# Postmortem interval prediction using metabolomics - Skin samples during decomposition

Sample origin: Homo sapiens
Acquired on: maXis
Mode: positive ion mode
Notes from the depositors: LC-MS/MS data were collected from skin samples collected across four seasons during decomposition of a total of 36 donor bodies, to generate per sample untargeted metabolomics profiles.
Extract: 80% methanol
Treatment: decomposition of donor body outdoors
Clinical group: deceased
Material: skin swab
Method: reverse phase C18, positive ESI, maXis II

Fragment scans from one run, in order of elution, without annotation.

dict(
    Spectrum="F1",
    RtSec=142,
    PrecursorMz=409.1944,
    Mz=np.array([392.1927, 391.2023, 391.0984, 283.0515, 274.9984, 251.1269, 233.0645, 233.0347, 231.0791, 213.0662, 201.0189, 197.0864, 183.1018, 162.1124]),
    I=np.array([0.722, 1.000, 0.544, 0.544, 0.556, 0.789, 0.578, 0.722, 0.589, 0.589, 0.578, 0.800, 0.922, 0.633])
)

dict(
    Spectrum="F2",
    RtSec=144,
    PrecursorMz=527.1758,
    Mz=np.array([527.1721, 509.1324, 427.6619, 353.1479, 341.1733, 338.1030, 338.0696, 337.1138, 337.0779, 329.0648, 283.1368, 259.0205, 221.0849, 220.0793]),
    I=np.array([1.000, 0.085, 0.063, 0.079, 0.085, 0.225, 0.152, 0.290, 0.053, 0.093, 0.093, 0.055, 0.047, 0.055])
)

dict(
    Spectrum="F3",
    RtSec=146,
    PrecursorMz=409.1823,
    Mz=np.array([409.1790, 407.1965, 407.1539, 393.1487, 350.1510, 339.2260, 274.0726, 259.0124, 223.0910, 221.0845, 209.0814, 208.0670, 111.0814, 109.0309]),
    I=np.array([1.000, 0.107, 0.112, 0.038, 0.046, 0.040, 0.042, 0.053, 0.047, 0.045, 0.045, 0.056, 0.051, 0.053])
)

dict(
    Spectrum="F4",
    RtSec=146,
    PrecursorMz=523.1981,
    Mz=np.array([447.0921, 338.1068, 337.1039, 337.0490, 337.0098, 309.0484, 284.1481, 283.1482, 283.1114, 267.1235, 265.1070, 228.9261, 209.0835, 203.0683]),
    I=np.array([0.057, 0.125, 1.000, 0.175, 0.072, 0.061, 0.134, 0.179, 0.091, 0.055, 0.100, 0.063, 0.059, 0.062])
)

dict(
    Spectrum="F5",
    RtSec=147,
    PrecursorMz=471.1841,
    Mz=np.array([471.1798, 469.1765, 337.1040, 317.1381, 301.0756, 283.1541, 261.1064, 253.1221, 243.0955, 235.0993, 234.0892, 211.0731, 202.0326, 185.0170]),
    I=np.array([1.000, 0.082, 0.129, 0.083, 0.126, 0.307, 0.178, 0.092, 0.143, 0.139, 0.299, 0.083, 0.098, 0.080])
)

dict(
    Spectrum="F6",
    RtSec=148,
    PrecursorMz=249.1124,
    Mz=np.array([249.1143, 215.0202, 203.0803, 199.0392, 190.0661, 187.0623, 175.0991, 175.0748, 174.0678, 170.0682, 159.0768, 158.0705, 143.0842, 131.0930]),
    I=np.array([1.000, 0.156, 0.105, 0.099, 0.130, 0.114, 0.108, 0.110, 0.125, 0.110, 0.229, 0.110, 0.094, 0.116])
)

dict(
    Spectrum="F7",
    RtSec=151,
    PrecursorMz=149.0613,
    Mz=np.array([149.0605, 106.0256, 105.0322]),
    I=np.array([1.000, 0.071, 0.206])
)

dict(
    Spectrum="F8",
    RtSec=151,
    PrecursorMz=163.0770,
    Mz=np.array([163.0751, 151.0416, 131.0536, 109.0912, 105.0306]),
    I=np.array([1.000, 0.093, 0.183, 0.100, 0.536])
)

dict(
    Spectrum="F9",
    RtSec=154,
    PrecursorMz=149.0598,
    Mz=np.array([149.0617, 121.0233, 105.1217, 105.0307, 105.0069]),
    I=np.array([1.000, 0.045, 0.014, 0.202, 0.052])
)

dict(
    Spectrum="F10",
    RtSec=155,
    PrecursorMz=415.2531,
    Mz=np.array([413.2079, 413.1848, 309.1889, 283.1776, 253.0211, 245.0790, 213.0695, 211.0617, 177.1154, 161.0990, 149.0571, 134.0797, 133.0848, 89.0627]),
    I=np.array([0.920, 0.602, 0.429, 0.283, 0.292, 0.265, 0.270, 0.252, 1.000, 0.265, 0.319, 0.265, 0.619, 0.305])
)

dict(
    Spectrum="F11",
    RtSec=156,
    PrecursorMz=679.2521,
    Mz=np.array([647.1981, 367.1592, 366.1403, 365.1374, 365.0561, 354.2039, 339.1507, 339.1136, 338.1109, 337.1649, 337.1055, 337.0248, 335.1298, 181.0532]),
    I=np.array([0.025, 0.036, 0.260, 1.000, 0.053, 0.025, 0.024, 0.054, 0.093, 0.025, 0.583, 0.032, 0.025, 0.025])
)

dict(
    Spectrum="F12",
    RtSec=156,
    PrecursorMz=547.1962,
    Mz=np.array([511.2111, 365.1327, 339.1128, 338.1119, 337.1060, 337.0325, 307.1201, 275.0922, 271.1088, 233.0751, 233.0547, 227.0768, 197.0852, 110.0528]),
    I=np.array([0.040, 0.073, 0.092, 0.200, 1.000, 0.046, 0.108, 0.047, 0.038, 0.082, 0.094, 0.035, 0.035, 0.037])
)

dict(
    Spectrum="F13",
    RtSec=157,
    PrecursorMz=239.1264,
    Mz=np.array([233.0480, 223.1290, 220.0795, 205.1238, 197.0871, 187.1195, 185.0883, 163.0765, 163.0433, 153.0907, 141.0860, 117.0896, 105.0290, 99.0479]),
    I=np.array([0.116, 0.593, 0.208, 0.412, 0.116, 0.160, 0.118, 1.000, 0.234, 0.118, 0.123, 0.141, 0.125, 0.292])
)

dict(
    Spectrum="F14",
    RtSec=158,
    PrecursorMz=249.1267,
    Mz=np.array([233.1087, 231.1301, 231.0710, 219.1032, 213.1132, 210.1134, 209.1080, 205.2585, 190.0685, 187.0758, 185.0582, 175.0972, 129.0693, 128.0589]),
    I=np.array([0.210, 1.000, 0.337, 0.331, 0.414, 0.382, 0.236, 0.344, 0.573, 0.350, 0.389, 0.325, 0.255, 0.401])
)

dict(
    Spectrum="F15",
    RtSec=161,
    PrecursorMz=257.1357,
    Mz=np.array([257.1368, 240.0766, 233.0701, 223.1378, 223.0385, 219.0690, 210.1315, 205.1158, 203.0655, 200.0779, 193.1149, 179.0931, 95.0470, 89.0626]),
    I=np.array([1.000, 0.043, 0.039, 0.038, 0.050, 0.043, 0.064, 0.048, 0.040, 0.037, 0.040, 0.043, 0.045, 0.038])
)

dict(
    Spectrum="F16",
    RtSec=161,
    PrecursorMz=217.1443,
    Mz=np.array([217.1470, 199.1327, 198.1804, 198.1636, 198.1254, 183.1007, 181.1096, 181.0788, 177.1276, 169.0325, 159.1034, 155.0883, 151.1142, 84.0924]),
    I=np.array([1.000, 0.101, 0.229, 0.194, 0.101, 0.178, 0.252, 0.275, 0.194, 0.151, 0.186, 0.314, 0.112, 0.186])
)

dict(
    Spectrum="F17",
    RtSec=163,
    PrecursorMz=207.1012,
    Mz=np.array([207.0975, 192.0803, 192.0519, 191.0761, 189.1329, 189.0755, 177.0557, 174.0945, 174.0731, 163.0737, 161.9529, 149.1025, 149.0658, 99.0465]),
    I=np.array([1.000, 0.069, 0.190, 0.085, 0.069, 0.097, 0.069, 0.109, 0.071, 0.064, 0.074, 0.185, 0.232, 0.142])
)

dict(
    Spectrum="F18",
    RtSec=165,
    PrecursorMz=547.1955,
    Mz=np.array([545.1958, 401.1504, 339.1269, 338.1080, 337.1043, 321.1339, 313.0246, 281.1353, 251.0601, 234.0672, 233.0789, 233.0578, 233.0015, 226.0383]),
    I=np.array([0.106, 0.042, 0.044, 0.210, 1.000, 0.043, 0.037, 0.036, 0.035, 0.035, 0.127, 0.097, 0.036, 0.041])
)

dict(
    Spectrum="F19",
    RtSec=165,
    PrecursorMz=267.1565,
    Mz=np.array([267.1555, 265.1051, 250.1528, 250.1155, 249.1103, 205.0764, 201.0236, 190.0560, 189.0873, 188.0766, 187.0751, 159.0805, 155.0397, 151.0364]),
    I=np.array([1.000, 0.047, 0.030, 0.043, 0.346, 0.028, 0.028, 0.034, 0.028, 0.032, 0.068, 0.049, 0.026, 0.035])
)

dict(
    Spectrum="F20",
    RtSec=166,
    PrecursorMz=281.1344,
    Mz=np.array([281.1371, 279.1240, 265.2488, 263.1201, 251.1264, 247.2177, 193.0011, 188.9981, 159.0822, 129.0995, 108.0462, 97.1077, 97.0283, 95.0888]),
    I=np.array([1.000, 0.064, 0.034, 0.038, 0.034, 0.031, 0.038, 0.030, 0.030, 0.036, 0.039, 0.043, 0.039, 0.030])
)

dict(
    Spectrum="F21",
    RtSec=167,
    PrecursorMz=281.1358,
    Mz=np.array([281.1359, 279.1855, 265.1325, 263.1369, 251.0944, 247.0750, 203.0925, 200.1044, 153.1250, 138.0974, 137.1324, 127.0273, 105.0737, 96.0944]),
    I=np.array([1.000, 0.057, 0.046, 0.052, 0.040, 0.033, 0.037, 0.034, 0.031, 0.040, 0.034, 0.034, 0.033, 0.032])
)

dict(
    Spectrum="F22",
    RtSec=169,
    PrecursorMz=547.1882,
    Mz=np.array([545.2305, 365.1247, 351.1389, 338.1122, 337.1064, 337.0283, 317.1196, 307.1504, 295.1981, 291.1140, 267.1256, 239.0120, 235.0309, 233.0790]),
    I=np.array([0.031, 0.035, 0.030, 0.121, 1.000, 0.051, 0.030, 0.034, 0.035, 0.030, 0.055, 0.030, 0.036, 0.155])
)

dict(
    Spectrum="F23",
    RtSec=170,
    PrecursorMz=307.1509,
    Mz=np.array([307.1523, 305.1332, 305.1072, 305.0597, 289.1229, 282.0233, 253.9888, 243.0517, 235.0973, 193.1185, 193.0682, 167.0707, 141.0402, 109.0628]),
    I=np.array([1.000, 0.076, 0.042, 0.071, 0.050, 0.052, 0.039, 0.053, 0.050, 0.042, 0.040, 0.058, 0.040, 0.042])
)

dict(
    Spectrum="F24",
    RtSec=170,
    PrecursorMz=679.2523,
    Mz=np.array([631.2001, 367.2118, 367.1828, 367.1367, 366.1444, 365.1385, 351.1910, 351.1116, 339.1019, 338.1053, 337.1039, 249.1146, 201.1188, 181.0803]),
    I=np.array([0.045, 0.056, 0.084, 0.091, 0.249, 1.000, 0.040, 0.046, 0.057, 0.166, 0.487, 0.132, 0.042, 0.047])
)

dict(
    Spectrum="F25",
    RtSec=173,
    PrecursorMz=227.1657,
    Mz=np.array([227.1674, 211.1038, 210.1583, 209.1591, 209.1373, 173.0948, 158.1046, 127.1153, 127.0790, 125.0958, 124.0876, 123.0780, 109.1047, 107.0907]),
    I=np.array([0.668, 0.328, 0.406, 1.000, 0.328, 0.277, 0.320, 0.590, 0.273, 0.402, 0.441, 0.430, 0.430, 0.426])
)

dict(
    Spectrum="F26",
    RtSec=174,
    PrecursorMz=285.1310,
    Mz=np.array([283.1563, 253.0579, 251.1083, 250.1062, 229.0971, 226.0972, 223.2084, 212.0986, 210.1671, 191.1109, 159.0813, 125.0498, 99.0416, 91.0613]),
    I=np.array([0.755, 0.673, 0.745, 0.704, 0.745, 0.735, 0.612, 0.663, 0.653, 0.755, 0.683, 0.602, 1.000, 0.837])
)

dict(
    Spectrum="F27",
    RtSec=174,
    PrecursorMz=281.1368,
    Mz=np.array([281.1391, 279.1358, 265.1500, 265.1134, 263.2429, 225.0452, 205.1198, 200.0826, 177.1546, 171.0799, 137.0584, 131.0548, 107.0548, 99.0484]),
    I=np.array([1.000, 0.352, 0.406, 0.347, 0.289, 0.264, 0.414, 0.352, 0.322, 0.255, 0.251, 0.360, 0.251, 0.260])
)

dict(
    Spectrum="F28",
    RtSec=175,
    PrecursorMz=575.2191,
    Mz=np.array([415.2052, 415.1571, 365.1289, 337.0968, 335.1830, 329.1131, 267.1569, 261.1221, 252.9806, 247.0863, 246.2082, 233.0794, 227.1447, 187.0867]),
    I=np.array([0.471, 0.775, 1.000, 0.754, 0.623, 0.674, 0.898, 0.558, 0.456, 0.435, 0.486, 0.543, 0.529, 0.536])
)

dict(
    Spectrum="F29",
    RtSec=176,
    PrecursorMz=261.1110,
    Mz=np.array([261.1132, 243.1367, 243.0887, 237.0956, 235.0674, 227.1671, 201.0941, 199.0725, 182.1102, 165.1131, 164.9738, 115.1059, 113.0983, 96.0556]),
    I=np.array([1.000, 0.074, 0.059, 0.096, 0.064, 0.260, 0.125, 0.074, 0.073, 0.099, 0.065, 0.072, 0.084, 0.059])
)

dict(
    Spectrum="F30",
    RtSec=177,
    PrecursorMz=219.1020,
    Mz=np.array([219.0989, 216.0418, 215.0244, 214.9416, 203.1057, 189.0856, 188.0703, 174.0533, 164.0798, 160.9885, 156.1074, 131.0922, 105.0344, 105.0176]),
    I=np.array([1.000, 0.082, 0.099, 0.076, 0.103, 0.102, 0.081, 0.098, 0.094, 0.086, 0.084, 0.122, 0.101, 0.078])
)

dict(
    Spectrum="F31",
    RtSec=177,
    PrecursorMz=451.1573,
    Mz=np.array([451.1590, 449.1644, 397.2336, 364.1241, 334.0806, 329.1498, 297.1776, 291.1088, 268.1422, 267.1520, 251.1219, 233.0661, 209.1075, 185.1146]),
    I=np.array([1.000, 0.141, 0.127, 0.137, 0.122, 0.189, 0.114, 0.118, 0.159, 0.203, 0.141, 0.131, 0.159, 0.289])
)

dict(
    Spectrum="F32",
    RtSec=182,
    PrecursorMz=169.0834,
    Mz=np.array([169.0803, 141.0914, 141.0551, 134.1076, 122.0996, 113.0605]),
    I=np.array([1.000, 0.069, 0.121, 0.156, 0.087, 0.161])
)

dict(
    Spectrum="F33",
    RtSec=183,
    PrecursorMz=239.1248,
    Mz=np.array([239.1214, 223.0933, 221.1232, 221.0267, 210.0955, 205.1201, 192.1501, 187.0692, 179.1087, 164.0765, 163.0793, 145.0985, 117.0771, 105.0366]),
    I=np.array([0.571, 0.173, 0.154, 0.104, 0.134, 0.113, 0.122, 0.104, 0.101, 0.417, 1.000, 0.113, 0.101, 0.205])
)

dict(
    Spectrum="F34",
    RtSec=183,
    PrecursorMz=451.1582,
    Mz=np.array([451.1604, 449.2821, 449.2090, 344.1788, 305.2209, 304.1671, 292.1283, 291.1166, 269.0941, 265.1262, 185.0871, 184.1004, 183.1271, 151.0373]),
    I=np.array([0.907, 0.258, 0.178, 0.160, 0.183, 0.160, 0.183, 1.000, 0.226, 0.201, 0.165, 0.223, 0.160, 0.175])
)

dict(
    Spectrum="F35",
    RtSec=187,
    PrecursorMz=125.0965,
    Mz=np.array([125.0979, 107.0885, 97.0978, 97.0667, 91.0401]),
    I=np.array([1.000, 0.165, 0.114, 0.195, 0.144])
)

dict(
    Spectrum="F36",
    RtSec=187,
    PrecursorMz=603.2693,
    Mz=np.array([441.1342, 416.1697, 416.1335, 415.1592, 395.2099, 365.1391, 337.1056, 307.1544, 263.0839, 255.0891, 245.0700, 227.0648, 185.0796, 181.0493]),
    I=np.array([0.120, 0.267, 0.132, 1.000, 0.395, 0.466, 0.186, 0.123, 0.273, 0.432, 0.156, 0.131, 0.156, 0.574])
)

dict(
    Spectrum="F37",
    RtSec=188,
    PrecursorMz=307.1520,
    Mz=np.array([307.1539, 305.1429, 305.1108, 289.1363, 275.1871, 271.1993, 270.1477, 269.1127, 219.1424, 167.0779, 113.0975, 109.0282, 98.1053, 95.0921]),
    I=np.array([1.000, 0.018, 0.027, 0.068, 0.023, 0.018, 0.023, 0.022, 0.018, 0.022, 0.020, 0.017, 0.021, 0.021])
)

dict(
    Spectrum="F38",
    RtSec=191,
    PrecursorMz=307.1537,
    Mz=np.array([307.1509, 305.1420, 289.1878, 265.1237, 245.1939, 238.1574, 235.1057, 231.1438, 229.1115, 191.1053, 189.1118, 167.0706, 127.0868, 97.0631]),
    I=np.array([1.000, 0.082, 0.023, 0.020, 0.025, 0.031, 0.029, 0.026, 0.027, 0.023, 0.024, 0.031, 0.033, 0.029])
)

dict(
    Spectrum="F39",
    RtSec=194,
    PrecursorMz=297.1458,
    Mz=np.array([295.1962, 295.1500, 279.1479, 279.1091, 277.1106, 237.0964, 209.1176, 192.0772, 183.1049, 177.0966, 135.0535, 133.0642, 125.0999, 107.0484]),
    I=np.array([0.612, 0.530, 0.453, 0.376, 0.430, 0.624, 0.376, 0.382, 0.541, 1.000, 0.518, 0.936, 0.606, 0.853])
)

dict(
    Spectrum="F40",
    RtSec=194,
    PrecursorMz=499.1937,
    Mz=np.array([499.1865, 497.1774, 338.0993, 337.1089, 297.1555, 293.1270, 291.1377, 281.1390, 272.0748, 263.1280, 255.1122, 233.0667, 181.0493, 171.0368]),
    I=np.array([1.000, 0.235, 0.154, 0.658, 0.083, 0.089, 0.080, 0.086, 0.077, 0.090, 0.110, 0.100, 0.133, 0.086])
)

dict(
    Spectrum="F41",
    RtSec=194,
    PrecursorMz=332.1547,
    Mz=np.array([313.1584, 296.2007, 295.1574, 277.1486, 211.0969, 191.1007, 181.0551, 167.0614, 165.0670, 150.0508, 149.0611, 137.0653, 131.0888, 99.0814]),
    I=np.array([0.098, 0.127, 0.099, 0.095, 0.098, 0.126, 0.083, 0.096, 0.092, 0.143, 1.000, 0.074, 0.095, 0.092])
)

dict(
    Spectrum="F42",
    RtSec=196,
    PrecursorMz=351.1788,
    Mz=np.array([351.1792, 349.1684, 349.1371, 334.1673, 331.0862, 279.1933, 267.1591, 252.1646, 237.1064, 230.0750, 222.0224, 198.1342, 185.1346, 171.0775]),
    I=np.array([1.000, 0.187, 0.126, 0.106, 0.066, 0.063, 0.055, 0.050, 0.061, 0.118, 0.053, 0.071, 0.057, 0.057])
)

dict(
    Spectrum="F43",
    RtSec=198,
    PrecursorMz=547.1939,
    Mz=np.array([339.1043, 338.1074, 337.1039, 335.1553, 234.0744, 233.0793, 181.0499]),
    I=np.array([0.026, 0.211, 1.000, 0.031, 0.028, 0.154, 0.039])
)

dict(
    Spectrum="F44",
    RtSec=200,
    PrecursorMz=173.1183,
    Mz=np.array([167.9547, 158.9697, 156.1105, 155.1043, 150.0165, 137.0982, 132.0089, 119.0792, 113.0591, 109.1047, 97.0952]),
    I=np.array([0.193, 0.094, 0.215, 1.000, 0.566, 0.429, 0.202, 0.210, 0.301, 0.601, 0.253])
)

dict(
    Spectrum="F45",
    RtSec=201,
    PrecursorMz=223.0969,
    Mz=np.array([223.0932, 207.1145, 205.1258, 187.1047, 186.0850, 183.0955, 181.1221, 165.1286, 164.1385, 164.0692, 149.1298, 137.0553, 98.0643, 97.0569]),
    I=np.array([1.000, 0.035, 0.104, 0.051, 0.035, 0.066, 0.038, 0.045, 0.052, 0.056, 0.038, 0.037, 0.042, 0.044])
)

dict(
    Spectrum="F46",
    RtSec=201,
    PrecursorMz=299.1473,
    Mz=np.array([299.1482, 283.1911, 283.1370, 279.1531, 257.2347, 247.0809, 245.0694, 235.1375, 229.0724, 223.1290, 205.1297, 107.0475, 105.0313, 105.0153]),
    I=np.array([1.000, 0.071, 0.072, 0.080, 0.082, 0.083, 0.073, 0.076, 0.158, 0.096, 0.070, 0.104, 0.077, 0.108])
)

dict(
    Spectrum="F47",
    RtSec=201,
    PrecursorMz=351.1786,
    Mz=np.array([349.1604, 348.2491, 334.1869, 333.2092, 333.1417, 315.1617, 302.0486, 293.1317, 248.0792, 237.1068, 193.1310, 181.1025, 107.0716, 99.0462]),
    I=np.array([1.000, 0.163, 0.281, 0.498, 0.176, 0.158, 0.156, 0.188, 0.194, 0.166, 0.216, 0.166, 0.153, 0.181])
)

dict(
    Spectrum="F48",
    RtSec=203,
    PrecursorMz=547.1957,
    Mz=np.array([357.1406, 340.1120, 338.1151, 337.1058, 336.1987, 336.1595, 335.1878, 321.1077, 285.0649, 237.1096, 234.0839, 233.0781, 113.9671, 81.0355]),
    I=np.array([0.026, 0.031, 0.177, 1.000, 0.038, 0.028, 0.096, 0.030, 0.030, 0.026, 0.039, 0.183, 0.027, 0.026])
)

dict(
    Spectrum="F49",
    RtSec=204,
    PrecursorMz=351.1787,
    Mz=np.array([349.1644, 349.1008, 333.3095, 305.1491, 293.1352, 289.1057, 275.0335, 273.0751, 236.0980, 235.0926, 233.1156, 209.0667, 187.0973, 139.0148]),
    I=np.array([0.829, 0.121, 0.102, 0.106, 0.319, 0.097, 0.099, 0.100, 0.097, 1.000, 0.131, 0.177, 0.103, 0.109])
)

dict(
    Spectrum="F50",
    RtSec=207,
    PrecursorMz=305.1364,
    Mz=np.array([305.1395, 281.1248, 276.1923, 275.0973, 251.2056, 185.1224, 179.0862, 169.0885, 128.1414, 125.0618, 109.1003, 109.0600, 105.0312, 88.1110]),
    I=np.array([1.000, 0.101, 0.141, 0.102, 0.097, 0.108, 0.137, 0.128, 0.092, 0.132, 0.102, 0.090, 0.090, 0.097])
)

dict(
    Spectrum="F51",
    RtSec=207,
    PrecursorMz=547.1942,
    Mz=np.array([391.1078, 365.1386, 338.1031, 337.1044, 337.0399, 335.1884, 335.1638, 335.1216, 307.1290, 279.1281, 233.0833, 233.0414, 183.0815, 137.0586]),
    I=np.array([0.028, 0.027, 0.175, 1.000, 0.031, 0.032, 0.031, 0.038, 0.030, 0.027, 0.129, 0.032, 0.029, 0.042])
)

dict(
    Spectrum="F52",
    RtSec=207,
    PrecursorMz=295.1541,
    Mz=np.array([295.1554, 293.1744, 293.1248, 278.1299, 259.1357, 251.0237, 201.1660, 197.0817, 193.1226, 189.1169, 167.1471, 139.0449, 111.0781, 93.0704]),
    I=np.array([1.000, 0.151, 0.205, 0.088, 0.116, 0.101, 0.120, 0.103, 0.105, 0.089, 0.108, 0.082, 0.109, 0.085])
)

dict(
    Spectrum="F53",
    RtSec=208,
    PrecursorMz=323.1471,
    Mz=np.array([323.1476, 321.1630, 321.1271, 321.1069, 305.1406, 304.1509, 289.1775, 246.1504, 169.0432, 125.0786, 109.0970, 106.0672, 101.0603, 96.8795]),
    I=np.array([1.000, 0.088, 0.060, 0.046, 0.063, 0.039, 0.083, 0.060, 0.041, 0.041, 0.041, 0.039, 0.040, 0.046])
)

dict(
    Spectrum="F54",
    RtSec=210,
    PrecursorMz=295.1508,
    Mz=np.array([295.1520, 293.1740, 293.1394, 279.1642, 279.1478, 277.2193, 276.1853, 261.1546, 215.0264, 206.0539, 193.1281, 183.0856, 119.0904, 110.1101]),
    I=np.array([1.000, 0.089, 0.089, 0.079, 0.084, 0.094, 0.093, 0.077, 0.074, 0.094, 0.083, 0.076, 0.071, 0.070])
)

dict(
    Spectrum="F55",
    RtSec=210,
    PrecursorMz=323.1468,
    Mz=np.array([321.1575, 307.1554, 305.1422, 277.0894, 265.1480, 229.0900, 209.0901, 167.1873, 167.0992, 163.0766, 163.0500, 121.0920, 111.0407, 101.0614]),
    I=np.array([0.911, 0.811, 0.900, 0.778, 0.778, 1.000, 0.855, 0.722, 0.711, 0.745, 0.755, 0.734, 0.722, 0.711])
)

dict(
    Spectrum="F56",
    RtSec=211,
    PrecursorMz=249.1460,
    Mz=np.array([249.1443, 247.0815, 241.0845, 231.2029, 231.1576, 231.1329, 229.0372, 224.0552, 220.9937, 219.0325, 205.0642, 193.1261, 189.1293, 189.0735]),
    I=np.array([1.000, 0.089, 0.055, 0.083, 0.075, 0.058, 0.028, 0.080, 0.055, 0.086, 0.083, 0.068, 0.068, 0.094])
)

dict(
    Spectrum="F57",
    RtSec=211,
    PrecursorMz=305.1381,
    Mz=np.array([305.1369, 303.1248, 261.1450, 249.1854, 247.1257, 203.1074, 191.0739, 183.1215, 183.0943, 163.0654, 163.0410, 121.9693, 107.0859, 95.0848]),
    I=np.array([1.000, 0.095, 0.064, 0.048, 0.046, 0.059, 0.047, 0.049, 0.057, 0.068, 0.046, 0.048, 0.057, 0.111])
)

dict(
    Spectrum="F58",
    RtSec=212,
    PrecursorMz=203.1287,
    Mz=np.array([187.1415, 187.0978, 185.1168, 185.0767, 184.0954, 179.0010, 176.9877, 167.0931, 157.1055, 140.1161, 139.1114, 121.0940, 121.0783, 100.0417]),
    I=np.array([0.934, 0.433, 0.655, 0.711, 0.744, 0.544, 0.700, 1.000, 0.478, 0.600, 0.966, 0.700, 0.456, 0.956])
)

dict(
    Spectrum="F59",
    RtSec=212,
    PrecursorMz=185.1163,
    Mz=np.array([185.1140, 167.1104, 166.1372, 145.0421, 139.1089, 139.0732, 123.1218, 122.0992, 121.1031, 118.0707, 111.1163, 95.0803, 95.0234, 85.0117]),
    I=np.array([1.000, 0.106, 0.072, 0.081, 0.173, 0.118, 0.128, 0.066, 0.147, 0.094, 0.083, 0.065, 0.113, 0.077])
)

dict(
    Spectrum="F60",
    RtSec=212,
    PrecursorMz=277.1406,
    Mz=np.array([275.1296, 259.1831, 259.0984, 236.1291, 233.1003, 206.1704, 203.0581, 198.0883, 197.1370, 191.1103, 173.0131, 163.0690, 105.0409, 91.0569]),
    I=np.array([0.844, 0.584, 0.947, 0.792, 0.571, 0.558, 0.532, 0.662, 1.000, 0.532, 0.597, 0.792, 0.753, 0.857])
)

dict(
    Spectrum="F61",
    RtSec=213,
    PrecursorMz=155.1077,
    Mz=np.array([155.1102, 137.0939, 137.0620, 113.0626, 109.1336, 109.1033, 105.0294, 101.0597, 96.0910, 95.0857, 93.0660]),
    I=np.array([1.000, 0.230, 0.059, 0.178, 0.038, 0.271, 0.113, 0.162, 0.174, 0.535, 0.041])
)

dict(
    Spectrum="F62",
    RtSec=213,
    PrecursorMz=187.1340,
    Mz=np.array([181.1216, 169.1131, 168.1135, 156.1042, 141.0541, 134.0959, 123.1179, 111.0804, 109.0837, 81.0720]),
    I=np.array([1.000, 0.590, 0.688, 0.254, 0.459, 0.549, 0.352, 0.549, 0.311, 0.377])
)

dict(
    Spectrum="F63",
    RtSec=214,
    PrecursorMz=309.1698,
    Mz=np.array([307.1813, 307.1609, 293.1344, 291.1780, 291.0730, 284.9917, 275.0842, 274.1985, 272.1919, 227.1685, 185.0875, 155.1074, 105.0301, 95.0884]),
    I=np.array([0.366, 0.490, 0.287, 1.000, 0.351, 0.307, 0.416, 0.287, 0.307, 0.327, 0.381, 0.317, 0.381, 0.307])
)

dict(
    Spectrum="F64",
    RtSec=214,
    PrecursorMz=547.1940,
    Mz=np.array([526.9135, 491.1562, 365.1316, 339.1086, 338.1052, 338.0583, 337.1031, 337.0352, 336.1648, 335.1024, 307.1322, 251.1268, 247.1270, 233.0796]),
    I=np.array([0.041, 0.039, 0.058, 0.045, 0.135, 0.047, 1.000, 0.078, 0.052, 0.039, 0.041, 0.043, 0.040, 0.168])
)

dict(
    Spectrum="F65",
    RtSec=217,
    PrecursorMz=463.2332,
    Mz=np.array([461.2345, 461.2126, 391.2075, 349.1674, 307.1697, 284.1628, 283.1761, 281.1629, 261.1141, 239.0937, 233.0740, 223.0897, 155.0509, 125.1005]),
    I=np.array([0.457, 0.493, 0.575, 0.357, 1.000, 0.394, 0.724, 0.421, 0.362, 0.434, 0.489, 0.421, 0.471, 0.403])
)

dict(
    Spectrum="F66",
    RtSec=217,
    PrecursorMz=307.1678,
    Mz=np.array([305.1517, 305.1151, 255.0866, 205.1279, 164.0881, 163.1050, 161.0789, 159.0741, 158.1030, 143.0668, 141.1645, 131.0499, 109.0961, 107.0536]),
    I=np.array([0.500, 0.563, 0.536, 0.536, 0.500, 0.527, 0.527, 0.643, 0.580, 0.536, 0.527, 0.482, 0.571, 1.000])
)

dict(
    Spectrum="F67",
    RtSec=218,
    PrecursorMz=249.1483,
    Mz=np.array([236.0367, 234.0814, 233.1612, 233.0830, 221.1700, 219.0515, 218.0743, 207.1022, 204.0864, 198.9318, 189.1662, 171.1208, 163.1161, 146.1031]),
    I=np.array([0.588, 0.859, 0.988, 0.341, 0.506, 0.859, 0.506, 0.424, 0.659, 0.847, 0.541, 0.435, 0.612, 1.000])
)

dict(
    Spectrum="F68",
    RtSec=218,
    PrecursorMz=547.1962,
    Mz=np.array([510.0911, 440.1488, 339.1059, 338.1014, 337.1054, 319.1945, 309.1605, 267.1855, 265.0629, 262.1174, 235.1290, 233.0774, 186.1130, 107.0496]),
    I=np.array([0.025, 0.040, 0.054, 0.150, 1.000, 0.028, 0.045, 0.029, 0.025, 0.028, 0.026, 0.195, 0.029, 0.025])
)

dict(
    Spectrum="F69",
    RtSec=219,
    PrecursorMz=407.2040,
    Mz=np.array([407.2077, 405.2349, 405.1981, 389.2130, 389.1565, 376.2001, 373.1622, 361.1197, 331.0881, 251.1169, 237.1526, 233.1200, 228.1737, 137.0647]),
    I=np.array([1.000, 0.115, 0.200, 0.092, 0.092, 0.088, 0.174, 0.093, 0.088, 0.163, 0.092, 0.093, 0.088, 0.099])
)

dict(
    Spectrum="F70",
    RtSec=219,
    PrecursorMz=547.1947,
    Mz=np.array([545.2531, 545.2245, 339.1034, 338.1117, 338.0809, 337.1057, 337.0247, 335.1801, 315.1219, 311.1628, 233.0830, 195.1030, 167.0699, 133.1026]),
    I=np.array([0.049, 0.066, 0.060, 0.151, 0.074, 1.000, 0.074, 0.080, 0.045, 0.047, 0.208, 0.058, 0.062, 0.056])
)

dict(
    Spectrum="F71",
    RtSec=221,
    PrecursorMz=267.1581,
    Mz=np.array([267.1557, 249.1462, 244.0736, 241.0672, 195.0987, 166.1090, 149.1325, 139.0814, 133.0969, 133.0699, 127.1058, 113.1379, 97.1032, 93.0637]),
    I=np.array([1.000, 0.114, 0.038, 0.050, 0.042, 0.038, 0.051, 0.048, 0.035, 0.043, 0.045, 0.040, 0.064, 0.039])
)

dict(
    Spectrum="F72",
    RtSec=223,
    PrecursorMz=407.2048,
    Mz=np.array([407.2009, 405.2357, 405.1870, 405.1216, 351.0975, 339.1897, 309.1670, 251.1216, 246.1205, 239.1096, 233.0729, 226.1152, 187.1016, 163.1050]),
    I=np.array([1.000, 0.091, 0.227, 0.077, 0.065, 0.065, 0.077, 0.182, 0.065, 0.080, 0.081, 0.085, 0.083, 0.083])
)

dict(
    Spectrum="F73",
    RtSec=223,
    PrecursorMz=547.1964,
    Mz=np.array([545.2653, 529.1985, 351.2065, 339.1216, 338.1098, 337.1045, 336.9977, 335.1439, 239.1164, 234.0808, 233.0730, 233.0358, 181.1196, 87.0484]),
    I=np.array([0.062, 0.029, 0.028, 0.107, 0.181, 1.000, 0.041, 0.039, 0.031, 0.047, 0.187, 0.033, 0.027, 0.037])
)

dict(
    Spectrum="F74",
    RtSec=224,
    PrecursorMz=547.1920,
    Mz=np.array([545.2532, 545.1779, 377.1480, 373.1525, 351.2042, 338.1111, 337.1063, 335.1844, 320.0942, 303.1081, 233.0801, 181.0491, 153.0267, 129.0732]),
    I=np.array([0.047, 0.065, 0.046, 0.087, 0.107, 0.257, 1.000, 0.048, 0.050, 0.047, 0.107, 0.056, 0.046, 0.052])
)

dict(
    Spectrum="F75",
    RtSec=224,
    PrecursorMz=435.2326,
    Mz=np.array([435.2376, 433.2098, 433.1517, 419.1685, 417.2105, 285.1012, 280.0512, 265.1510, 261.1085, 259.1270, 255.1219, 243.1096, 187.1005, 118.0928]),
    I=np.array([1.000, 0.297, 0.149, 0.110, 0.238, 0.118, 0.095, 0.105, 0.237, 0.088, 0.101, 0.097, 0.122, 0.101])
)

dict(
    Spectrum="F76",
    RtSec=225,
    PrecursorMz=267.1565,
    Mz=np.array([267.1558, 265.1395, 265.0877, 263.0781, 249.1397, 239.1539, 237.1880, 192.0767, 183.0954, 180.1382, 171.1209, 167.0663, 159.1101, 149.0611]),
    I=np.array([1.000, 0.070, 0.104, 0.041, 0.126, 0.041, 0.043, 0.052, 0.067, 0.048, 0.044, 0.105, 0.041, 0.051])
)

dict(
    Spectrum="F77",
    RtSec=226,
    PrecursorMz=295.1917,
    Mz=np.array([293.1822, 293.1457, 290.0966, 278.1755, 273.0638, 253.1403, 237.0982, 209.1166, 191.1018, 183.0985, 177.1282, 168.0719, 116.0607, 93.0759]),
    I=np.array([0.905, 0.305, 0.232, 0.214, 0.249, 0.211, 0.260, 1.000, 0.242, 0.232, 0.228, 0.253, 0.330, 0.284])
)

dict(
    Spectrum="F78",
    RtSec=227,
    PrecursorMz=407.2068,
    Mz=np.array([405.1900, 405.1541, 391.2145, 391.1810, 390.1951, 387.2354, 249.1099, 233.1271, 233.0832, 207.0840, 195.0617, 136.0577, 125.0821, 105.0332]),
    I=np.array([1.000, 0.365, 0.192, 0.202, 0.195, 0.212, 0.365, 0.199, 0.326, 0.186, 0.378, 0.231, 0.209, 0.202])
)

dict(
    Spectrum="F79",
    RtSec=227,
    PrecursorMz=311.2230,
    Mz=np.array([309.2111, 309.1628, 293.2005, 277.1751, 275.1933, 211.1673, 209.1175, 185.1328, 147.1066, 125.1060, 125.0600, 123.0747, 99.0815, 93.0735]),
    I=np.array([0.611, 0.646, 0.793, 0.399, 0.843, 0.769, 0.591, 0.542, 0.547, 0.414, 0.394, 0.493, 1.000, 0.596])
)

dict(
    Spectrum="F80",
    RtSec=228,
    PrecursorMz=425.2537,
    Mz=np.array([423.2337, 423.2037, 423.1620, 393.2008, 299.0598, 286.0107, 283.0821, 267.1495, 255.1031, 249.0975, 226.9431, 175.0950, 167.0675, 123.0388]),
    I=np.array([0.585, 1.000, 0.436, 0.282, 0.244, 0.261, 0.240, 0.244, 0.275, 0.352, 0.310, 0.240, 0.240, 0.237])
)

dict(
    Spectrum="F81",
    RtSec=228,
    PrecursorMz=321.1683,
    Mz=np.array([321.1687, 319.1711, 303.1507, 302.1985, 293.0297, 287.1217, 285.1379, 247.1516, 211.0132, 203.1454, 201.0847, 125.0951, 123.0450, 87.0465]),
    I=np.array([1.000, 0.129, 0.087, 0.078, 0.049, 0.046, 0.067, 0.046, 0.049, 0.055, 0.047, 0.049, 0.061, 0.056])
)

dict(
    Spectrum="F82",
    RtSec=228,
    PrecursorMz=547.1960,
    Mz=np.array([545.3201, 495.2773, 365.1377, 351.2223, 338.1031, 337.1045, 336.1943, 335.1799, 335.1433, 321.1673, 261.1049, 233.0737, 232.0920, 224.1325]),
    I=np.array([0.027, 0.035, 0.037, 0.027, 0.154, 1.000, 0.031, 0.045, 0.036, 0.042, 0.040, 0.136, 0.030, 0.029])
)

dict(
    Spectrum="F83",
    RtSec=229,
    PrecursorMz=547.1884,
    Mz=np.array([547.1825, 545.2417, 339.1124, 338.1084, 337.1010, 337.0305, 337.0147, 335.1795, 251.1094, 249.1187, 233.0829, 207.1147, 191.0858, 125.1005]),
    I=np.array([0.030, 0.034, 0.035, 0.229, 1.000, 0.058, 0.045, 0.157, 0.039, 0.031, 0.088, 0.029, 0.029, 0.035])
)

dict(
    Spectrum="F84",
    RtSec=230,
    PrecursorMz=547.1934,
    Mz=np.array([421.3198, 410.2391, 339.1124, 338.1104, 337.1049, 337.0146, 336.1682, 335.1779, 317.1232, 302.1656, 247.1305, 237.1005, 233.0715, 130.1650]),
    I=np.array([0.030, 0.053, 0.052, 0.268, 1.000, 0.060, 0.107, 0.355, 0.034, 0.031, 0.038, 0.034, 0.100, 0.030])
)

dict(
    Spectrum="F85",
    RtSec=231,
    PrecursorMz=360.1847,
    Mz=np.array([343.2136, 329.0864, 324.9871, 323.1797, 285.1733, 259.1249, 191.0596, 173.0724, 165.0923, 164.0753, 163.0802, 155.1077, 139.0345, 137.0567]),
    I=np.array([0.177, 0.133, 0.133, 0.151, 0.135, 0.137, 0.133, 0.139, 0.255, 0.259, 1.000, 0.137, 0.145, 0.157])
)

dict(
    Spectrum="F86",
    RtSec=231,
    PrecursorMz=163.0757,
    Mz=np.array([163.0781, 108.0944, 107.0714, 107.0563, 106.0402, 105.0345]),
    I=np.array([1.000, 0.074, 0.087, 0.070, 0.065, 0.254])
)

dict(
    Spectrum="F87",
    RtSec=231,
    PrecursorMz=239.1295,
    Mz=np.array([239.1317, 205.1071, 194.1236, 181.0889, 179.1089, 177.1241, 175.1090, 164.0745, 163.0765, 158.0940, 123.0474, 105.0363, 99.0830, 99.0429]),
    I=np.array([0.604, 0.153, 0.141, 0.206, 0.127, 0.116, 0.122, 0.320, 1.000, 0.122, 0.116, 0.243, 0.125, 0.112])
)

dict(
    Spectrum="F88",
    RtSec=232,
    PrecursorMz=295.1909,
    Mz=np.array([293.1686, 277.1853, 253.1164, 212.0685, 209.1157, 191.1079, 181.1245, 175.1519, 125.1075, 125.0565, 113.0645, 99.0817, 99.0476, 91.0491]),
    I=np.array([0.917, 0.324, 0.235, 0.222, 1.000, 0.192, 0.305, 0.189, 0.229, 0.235, 0.212, 0.477, 0.222, 0.192])
)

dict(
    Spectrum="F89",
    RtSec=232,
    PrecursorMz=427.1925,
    Mz=np.array([427.1944, 425.2423, 425.2141, 425.1653, 407.1914, 399.1437, 355.1372, 267.1582, 249.1154, 239.0849, 237.1190, 209.0820, 139.0761, 111.0798]),
    I=np.array([1.000, 0.200, 0.175, 0.071, 0.058, 0.056, 0.052, 0.093, 0.070, 0.059, 0.052, 0.069, 0.056, 0.073])
)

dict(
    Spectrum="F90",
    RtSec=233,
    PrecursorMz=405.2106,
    Mz=np.array([403.2110, 403.1809, 388.2081, 387.2047, 301.1850, 263.1177, 245.1373, 228.1330, 227.1283, 227.0636, 217.1081, 213.1167, 207.0993, 199.0944]),
    I=np.array([0.109, 0.100, 0.167, 1.000, 0.090, 0.141, 0.223, 0.179, 0.455, 0.079, 0.285, 0.202, 0.079, 0.186])
)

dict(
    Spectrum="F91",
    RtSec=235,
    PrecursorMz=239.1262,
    Mz=np.array([239.1245, 237.0680, 223.1655, 221.1598, 220.0356, 193.9760, 164.0857, 163.0772, 146.1576, 145.0207, 137.1328, 127.0727, 117.0863, 105.0370]),
    I=np.array([0.821, 0.117, 0.177, 0.107, 0.120, 0.126, 0.138, 1.000, 0.126, 0.104, 0.153, 0.102, 0.169, 0.198])
)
